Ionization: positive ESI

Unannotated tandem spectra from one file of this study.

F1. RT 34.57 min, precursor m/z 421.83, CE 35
++++ (over 50%): m/z 331.06; 331.85; 412.81
+++ (15 to 50%): m/z 287.13; 316.91; 317.89; 344.81; 348.12; 348.81; 349.57; 360.95; 377.10; 378.06; 378.99; 392.87; 393.92; 403.06; 404.10; 421.91
++ (4 to 15%): m/z 302.87; 304.92; 307.18; 327.64; 334.89; 336.90; 347.05; 352.44; 356.07; 362.88; 364.80; 365.76; 376.10; 395.84; 405.28; 417.27; 419.81

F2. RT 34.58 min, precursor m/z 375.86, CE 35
++++ (over 50%): m/z 249.06; 318.16; 331.05; 331.96; 358.07; 375.73
+++ (15 to 50%): m/z 118.96; 246.82; 247.95; 264.93; 266.94; 285.61; 303.10; 303.82; 311.07; 312.25; 314.24; 316.04; 318.88; 319.92; 321.07; 332.92; 333.88; 334.92; 336.90; 347.69; 348.60; 349.80; 356.90; 360.11; 361.17; 363.66; 365.97; 366.96; 369.42
++ (4 to 15%): m/z 352.11

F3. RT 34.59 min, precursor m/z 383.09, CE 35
++++ (over 50%): m/z 232.89; 274.91; 277.06; 365.10; 382.94
+++ (15 to 50%): m/z 124.75; 214.93; 234.97; 246.94; 248.97; 259.02; 264.84; 274.00; 292.85; 294.90; 307.08; 320.14; 324.95; 325.80; 326.70; 337.18; 338.97; 339.98; 354.03; 354.82; 356.92; 357.81; 372.69; 373.83; 374.65; 376.93
++ (4 to 15%): m/z 256.06; 308.53; 310.26; 323.09; 371.39

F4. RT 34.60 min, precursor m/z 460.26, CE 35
++++ (over 50%): m/z 441.98; 451.06
+++ (15 to 50%): m/z 274.82; 341.19; 345.29; 350.94; 387.86; 392.34; 393.00; 394.87; 396.04; 399.92; 400.96; 403.89; 415.98; 419.15; 431.87; 432.83; 434.81; 439.72; 443.02; 443.86; 445.24; 448.42; 449.76; 452.08
++ (4 to 15%): m/z 351.69; 385.84; 386.95; 390.20; 398.58; 403.23; 409.83; 414.90; 418.01; 433.67

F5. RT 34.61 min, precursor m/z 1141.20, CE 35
++++ (over 50%): m/z 705.52; 907.69
+++ (15 to 50%): m/z 706.43; 908.58; 972.42; 1073.93; 1076.90; 1122.85
++ (4 to 15%): m/z 387.36; 489.44; 581.62; 599.40; 656.13; 669.46; 773.59; 824.46; 843.00; 860.39; 889.79; 929.76; 962.93; 998.48; 1016.56; 1017.57; 1019.15; 1022.11; 1027.75; 1049.18; 1056.20; 1065.18; 1066.62; 1074.78; 1075.69; 1077.65; 1123.65; 1125.94

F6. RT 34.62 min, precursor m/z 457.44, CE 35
++++ (over 50%): m/z 329.07; 439.16
+++ (15 to 50%): m/z 398.09; 399.36; 412.91; 413.97; 415.52; 429.33; 440.17; 448.64; 457.76
++ (4 to 15%): m/z 318.37; 323.08; 330.00; 337.17; 364.90; 367.22; 370.08; 375.81; 381.23; 382.78; 383.51; 385.22; 385.97; 390.59; 391.50; 392.82; 395.41; 396.27; 397.15; 400.48; 431.11; 437.55; 442.93; 446.55; 447.64

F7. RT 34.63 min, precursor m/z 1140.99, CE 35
++++ (over 50%): m/z 705.49; 907.54
+++ (15 to 50%): m/z 908.48; 1073.87; 1076.54; 1123.12
++ (4 to 15%): m/z 387.32; 482.35; 489.51; 594.45; 599.23; 617.37; 656.57; 668.38; 686.42; 706.39; 755.14; 842.01; 860.66; 889.55; 897.17; 937.65; 963.31; 972.22; 998.61; 1018.48; 1022.78; 1024.89; 1055.82; 1068.18; 1074.64; 1077.32; 1121.96; 1125.59
+ (up to 4%): m/z 947.37; 1016.34

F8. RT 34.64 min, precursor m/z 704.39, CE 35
++++ (over 50%): m/z 692.21; 694.34
+++ (15 to 50%): m/z 387.34; 577.34; 686.42; 688.06; 695.10
++ (4 to 15%): m/z 258.06; 361.37; 500.33; 502.52; 574.73; 575.75; 578.76; 586.24; 587.09; 590.72; 617.03; 617.96; 621.67; 623.14; 628.26; 630.42; 632.00; 633.59; 636.83; 638.10; 639.26; 640.25; 642.60; 643.48; 659.40; 660.36; 685.56; 688.75; 689.50

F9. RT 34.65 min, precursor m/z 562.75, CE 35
++++ (over 50%): m/z 553.32; 554.00
+++ (15 to 50%): m/z 498.54; 504.80; 521.17; 544.24; 544.99
++ (4 to 15%): m/z 415.01; 446.64; 447.61; 472.01; 473.04; 489.33; 495.73; 496.59; 497.63; 503.99; 522.00
+ (up to 4%): m/z 428.06; 432.11; 520.18; 550.63

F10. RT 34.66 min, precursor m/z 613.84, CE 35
++++ (over 50%): m/z 486.27; 596.14; 601.44; 604.71
+++ (15 to 50%): m/z 488.59; 495.07; 500.64; 521.02; 522.05; 523.88; 530.24; 531.59; 533.37; 540.11; 541.65; 548.02; 549.70; 552.06; 553.78; 556.09; 569.40; 570.34; 571.55; 573.24; 586.60; 587.61; 588.49; 594.20; 595.14; 598.17; 605.75; 613.83
++ (4 to 15%): m/z 506.35; 536.27; 537.83; 538.57

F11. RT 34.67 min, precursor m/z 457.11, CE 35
++++ (over 50%): m/z 448.12
+++ (15 to 50%): m/z 318.09; 329.22; 383.08; 392.89; 399.52; 439.35; 443.13; 447.22; 449.03; 456.84
++ (4 to 15%): m/z 270.09; 301.32; 316.33; 322.19; 348.83; 364.58; 366.99; 384.20; 385.13; 394.34; 398.06; 411.86; 412.82; 413.89; 414.66; 415.82; 436.70; 438.72; 440.34; 441.14; 442.00; 443.83; 445.05; 445.99; 457.44

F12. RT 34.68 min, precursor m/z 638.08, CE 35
++++ (over 50%): m/z 594.64; 620.29; 625.63; 628.53
+++ (15 to 50%): m/z 477.10; 499.71; 509.81; 510.98; 519.07; 549.94; 555.24; 563.26; 566.23; 567.42; 570.96; 573.77; 574.42; 575.38; 576.56; 577.67; 579.33; 593.33; 595.79; 597.08; 611.46; 614.04; 617.53; 619.59; 621.91; 622.81; 626.37; 629.55; 638.09
++ (4 to 15%): m/z 505.20; 528.16; 581.57
